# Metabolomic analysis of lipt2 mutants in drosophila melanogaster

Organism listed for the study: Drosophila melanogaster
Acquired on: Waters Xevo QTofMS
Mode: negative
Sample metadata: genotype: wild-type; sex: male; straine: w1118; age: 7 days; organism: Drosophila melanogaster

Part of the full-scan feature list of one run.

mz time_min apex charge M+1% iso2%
200.096 14.48 4.3e1 - - -
320.907 14.48 3.9e1 - - -
217.047 14.49 8.9e1 - - -
219.047 14.50 4.4e1 - - -
253.143 14.51 1.7e2 - - -
289.122 14.51 6.5e1 - - -
209.156 14.51 4.0e1 - - -
299.235 14.55 7.3e1 - - -
177.091 14.55 7.3e1 - - -
187.133 14.56 1.6e3 1 11 -
141.091 14.56 1.1e3 1 9 -
501.069 14.57 5.3e1 - - -
143.107 14.58 7.8e2 1 9 -
72.945 14.58 6.6e1 - - -
200.098 14.58 6.0e1 - - -
280.189 14.58 5.4e1 - - -
300.181 14.59 1.4e2 - - -
70.947 14.59 6.8e1 - - -
349.188 14.62 8.0e1 - - -
367.216 14.62 4.9e1 - - -
351.189 14.62 4.7e1 - - -
437.065 14.62 4.1e1 - - -
202.092 14.62 3.8e1 - - -
297.049 14.62 3.3e1 - - -
258.171 14.63 3.5e1 - - -
329.236 14.64 1.3e2 - - -
365.213 14.64 1.0e2 - - -
330.156 14.64 5.4e1 - - -
344.217 14.64 4.8e1 - - -
293.176 14.65 5.2e2 1 22 -
331.152 14.65 1.1e2 - - -
309.170 14.65 9.0e1 - - -
359.200 14.65 4.7e1 - - -
241.144 14.66 6.5e1 - - -
501.068 14.67 1.4e2 1 12 30
193.087 14.67 1.1e2 - - -
228.162 14.67 6.3e1 - - -
511.098 14.67 4.7e1 - - -
326.198 14.70 4.6e2 - - -
257.171 14.70 4.2e1 - - -
565.078 14.71 1.3e2 - - -
575.108 14.71 5.3e1 - - -
567.080 14.71 4.4e1 - - -
213.150 14.72 4.1e2 1 15 -
449.152 14.72 1.1e2 - - -
217.049 14.72 6.2e1 - - -
365.206 14.73 6.7e1 - - -
629.098 14.73 3.5e1 - - -
200.099 14.74 4.3e1 - - -
679.414 14.77 3.5e1 - - -
328.211 14.78 4.7e3 1 23 -
657.432 14.78 3.5e2 - - -
328.530 14.78 2.7e2 - - -
157.123 14.78 1.7e2 1 17 -
428.139 14.78 1.7e2 - - -
364.192 14.78 4.6e1 - - -
241.180 14.78 3.7e1 - - -
314.198 14.79 1.6e2 - - -
371.247 14.79 1.5e2 - - -
407.220 14.79 4.9e1 - - -
215.165 14.80 6.0e1 - - -
230.176 14.80 3.8e1 - - -
459.204 14.81 2.0e2 - - -
243.199 14.81 1.1e2 - - -
474.229 14.81 8.8e1 - - -
473.218 14.83 2.7e2 - - -
286.202 14.83 2.0e2 - - -
249.149 14.83 2.0e2 1 17 -
354.228 14.84 1.2e3 1 21 -
342.230 14.84 8.1e1 1 22 -
256.191 14.85 2.4e2 - - -
311.229 14.85 4.1e1 - - -
421.158 14.86 1.5e2 - - -
445.200 14.86 5.3e1 - - -
269.214 14.87 1.5e2 - - -
265.148 14.90 3.3e2 - - -
181.070 14.90 3.5e1 - - -
356.244 14.92 1.3e3 - - -
171.139 14.92 4.0e2 1 9 -
357.252 14.92 2.9e2 - - -
456.171 14.92 1.1e2 - - -
220.084 14.93 3.9e2 1 14 12
351.230 14.93 1.6e2 - - -
315.255 14.93 1.6e2 - - -
136.893 14.93 8.8e1 1 16 -
593.275 14.94 7.4e1 - - -
382.261 14.95 5.6e2 1 27 -
420.292 14.95 6.9e1 - - -
437.110 14.95 4.7e1 - - -
569.272 14.97 5.6e2 1 28 7
311.169 14.97 8.6e1 - - -
200.100 14.97 5.5e1 - - -
202.096 14.97 3.8e1 - - -
197.154 14.98 3.7e2 1 13 -
134.895 14.98 2.5e2 1 13 -
494.253 14.98 1.2e2 - - -
295.226 14.98 1.1e2 - - -
230.866 14.98 3.5e1 1 26 -
421.226 14.99 1.9e2 - - -
233.157 14.99 7.5e1 - - -
686.475 14.99 6.3e1 1 57 -
185.154 14.99 6.2e1 - - -
393.240 14.99 5.1e1 - - -
408.276 15.00 5.9e2 1 28 -
595.289 15.00 3.5e2 1 30 -
335.211 15.00 1.8e2 - - -
293.182 15.01 1.6e2 - - -
520.270 15.01 1.1e2 - - -
391.288 15.01 9.7e1 - - -
291.200 15.01 4.5e1 - - -
325.185 15.02 1.1e2 - - -
221.153 15.04 7.9e1 - - -
165.041 15.04 5.9e1 - - -
257.130 15.04 4.7e1 - - -
383.292 15.05 1.1e3 1 33 6
397.307 15.05 9.3e2 1 27 -
373.263 15.06 1.3e3 1 24 33
339.199 15.06 1.0e2 - - -
597.300 15.06 9.4e1 1 39 -
295.225 15.06 4.7e1 - - -
199.170 15.07 6.5e3 - - -
537.466 15.07 3.6e2 - - -
522.287 15.07 1.6e2 - - -
410.292 15.07 1.4e2 - - -
439.115 15.07 9.9e1 1 22 -
774.526 15.07 6.2e1 1 46 -
403.141 15.07 5.9e1 - - -
202.093 15.07 4.4e1 - - -
788.549 15.07 3.9e1 - - -
437.116 15.08 1.1e2 - - -
297.246 15.08 5.0e1 - - -
788.538 15.08 4.0e1 - - -
333.223 15.09 4.0e1 - - -
438.111 15.09 3.6e1 - - -
205.159 15.11 4.9e2 - - -
321.210 15.11 6.1e1 - - -
297.242 15.11 6.0e1 - - -
225.185 15.12 1.8e3 1 17 -
255.236 15.12 1.1e2 - - -
206.165 15.12 8.5e1 - - -
219.047 15.12 3.6e1 - - -
213.186 15.13 1.4e2 1 16 -
132.870 15.13 1.3e2 - - -
543.430 15.13 3.5e1 - - -
450.263 15.14 5.9e2 1 25 -
528.285 15.14 3.7e1 - - -
538.316 15.15 1.4e2 - - -
552.331 15.15 1.1e2 1 25 -
251.201 15.16 1.0e2 - - -
281.245 15.18 4.0e1 - - -
239.203 15.19 1.2e2 - - -
476.281 15.20 3.6e2 - - -
564.334 15.20 8.5e1 - - -
397.310 15.21 3.5e1 - - -
202.097 15.21 3.4e1 - - -
227.203 15.22 7.2e3 1 10 -
277.218 15.22 9.9e2 1 22 -
273.210 15.22 1.1e2 - - -
200.859 15.22 7.6e1 - - -
171.103 15.22 4.7e1 - - -
495.302 15.22 4.4e1 - - -
72.945 15.23 6.4e1 - - -
337.209 15.25 4.5e1 - - -
284.270 15.25 3.7e1 - - -
556.384 15.25 3.6e1 - - -
181.073 15.25 3.4e1 - - -
308.231 15.26 5.5e2 - - -
507.445 15.26 2.6e2 - - -
217.048 15.26 1.7e2 - - -
131.945 15.26 1.4e2 - - -
585.493 15.26 6.6e1 - - -
102.934 15.26 4.4e1 - - -
253.217 15.27 8.9e3 1 20 -
307.228 15.27 2.5e3 1 22 -
353.233 15.27 1.4e2 - - -
615.465 15.27 7.4e1 - - -
529.458 15.27 6.0e1 - - -
712.493 15.27 5.6e1 1 69 -
796.595 15.27 5.1e1 - - -
735.459 15.27 4.2e1 1 49 -
674.445 15.27 3.5e1 - - -
241.217 15.28 3.8e2 1 19 -
378.283 15.29 3.5e1 - - -
279.233 15.30 5.7e3 1 23 -
478.294 15.30 3.5e2 - - -
559.473 15.30 1.9e2 - - -
315.211 15.30 1.6e2 - - -
317.207 15.30 6.0e1 - - -
611.503 15.30 5.4e1 - - -
135.896 15.32 6.3e1 - - -
284.273 15.32 4.2e1 - - -
753.548 15.32 4.1e1 - - -
267.234 15.33 3.1e2 1 27 -
566.352 15.33 5.8e1 - - -
301.239 15.37 2.6e2 1 19 -
367.246 15.37 1.9e2 1 29 46
795.595 15.37 9.0e1 - - -
381.260 15.37 7.0e1 1 28 -
601.526 15.37 3.9e1 - - -
323.218 15.37 3.3e1 - - -
